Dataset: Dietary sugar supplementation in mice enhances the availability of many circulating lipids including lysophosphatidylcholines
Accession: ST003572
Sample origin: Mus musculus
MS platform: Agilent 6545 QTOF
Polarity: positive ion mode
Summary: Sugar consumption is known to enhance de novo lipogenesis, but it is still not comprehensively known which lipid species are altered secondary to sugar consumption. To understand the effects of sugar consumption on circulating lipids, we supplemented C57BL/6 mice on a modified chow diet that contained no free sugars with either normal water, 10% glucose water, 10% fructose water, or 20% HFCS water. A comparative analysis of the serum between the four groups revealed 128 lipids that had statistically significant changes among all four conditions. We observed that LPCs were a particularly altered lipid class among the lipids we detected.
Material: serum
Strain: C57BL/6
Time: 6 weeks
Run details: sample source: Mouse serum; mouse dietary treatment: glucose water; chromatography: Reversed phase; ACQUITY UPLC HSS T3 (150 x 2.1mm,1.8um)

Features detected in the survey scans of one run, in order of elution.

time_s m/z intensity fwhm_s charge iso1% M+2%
107 389.6 8.2e2 9 - - -
107 389.9 5.3e2 5 - - -
107 452.2 4.5e2 8 - - -
107 513.4 3.6e2 7 - - -
107 526.9 3.2e2 2 - - -
108 584.4 1.3e3 7 - - -
108 209.2 6.2e2 10 - - -
108 538.3 3.5e2 6 - - -
108 552.3 3.0e2 5 - - -
109 431.2 7.4e2 3 - - -
109 451.2 1.5e3 10 - - -
109 473.1 4.0e2 5 - - -
110 804.5 4.4e2 16 - - -
110 316.2 3.8e2 4 - - -
111 274.2 8.3e2 5 - - -
111 161.1 4.2e2 7 - - -
111 179.1 4.1e2 10 - - -
111 1496.6 3.7e2 9 - - -
112 175.1 8.5e2 6 - - -
112 257.2 4.3e2 5 - - -
112 221.2 3.8e2 5 - - -
112 279.2 3.8e2 9 - - -
113 239.2 1.1e3 5 - - -
113 211.2 6.5e2 7 - - -
113 357.2 6.3e2 5 - - -
113 280.3 5.6e2 17 - - -
113 200.2 4.2e2 2 - - -
113 512.3 6.3e2 3 - - -
113 240.2 3.3e2 2 - - -
114 398.3 7.8e2 7 - - -
114 244.2 4.4e2 3 - - -
114 368.3 1.1e3 8 - - -
114 351.2 8.6e2 6 - - -
114 166.1 4.5e2 3 - - -
115 425.3 8.6e2 7 - - -
115 373.2 6.0e2 6 - - -
115 660.4 4.1e2 2 - - -
116 1474.7 3.3e2 12 - - -
116 623.4 4.8e2 6 - - -
116 193.2 3.9e2 3 - - -
116 588.8 3.2e2 8 - - -
117 508.2 5.3e2 7 - - -
117 231.1 4.9e2 6 - - -
117 622.4 4.8e2 5 - - -
117 505.3 1.7e3 6 1 19 -
117 159.1 1.4e3 6 - - -
117 203.1 1.2e3 8 - - -
117 246.2 1.1e3 6 - - -
117 189.1 7.6e2 7 - - -
117 514.4 6.2e2 10 - - -
117 418.2 5.1e2 13 - - -
117 897.4 3.3e2 5 - - -
118 250.1 1.2e3 8 - - -
118 163.1 9.3e2 6 - - -
118 533.3 6.1e2 8 - - -
118 219.2 5.3e2 6 - - -
118 177.1 5.1e2 8 - - -
118 219.1 4.9e2 7 - - -
118 511.2 4.1e2 4 - - -
118 173.1 4.0e2 3 - - -
118 270.1 3.4e2 2 - - -
119 193.1 1.2e3 7 - - -
119 446.3 1.7e3 10 1 32 -
119 185.1 1.3e3 7 - - -
119 445.2 7.5e2 9 - - -
119 579.9 3.8e2 6 - - -
120 157.1 5.9e2 8 - - -
120 813.3 5.7e2 6 - - -
120 527.3 3.8e2 6 - - -
120 527.2 3.2e2 5 - - -
120 266.1 6.3e2 6 - - -
120 601.4 4.1e2 8 - - -
120 506.3 3.6e2 2 - - -
121 513.3 6.4e2 5 - - -
121 428.1 4.2e2 8 - - -
121 579.4 4.4e2 6 - - -
121 173.1 4.0e2 5 - - -
122 1452.7 2.2e2 3 - - -
122 456.3 8.4e2 7 - - -
122 245.2 4.1e2 5 - - -
122 557.9 3.9e2 7 - - -
122 804.5 3.2e2 2 - - -
122 848.5 2.9e2 5 - - -
123 409.3 5.9e2 5 - - -
123 557.4 5.8e2 11 - - -
123 920.6 4.1e2 11 - - -
123 353.4 2.9e2 6 - - -
123 309.1 7.8e2 6 - - -
123 327.2 5.6e2 8 - - -
123 483.4 2.8e2 5 - - -
124 535.3 8.1e2 7 - - -
124 491.3 6.7e2 13 - - -
124 876.5 4.9e2 12 - - -
125 513.3 6.3e2 3 - - -
125 447.3 4.0e2 6 - - -
125 491.8 3.9e2 6 - - -
125 964.6 2.9e2 7 - - -
125 386.3 5.9e2 6 - - -
125 572.4 4.1e2 9 - - -
125 584.3 3.4e2 4 - - -
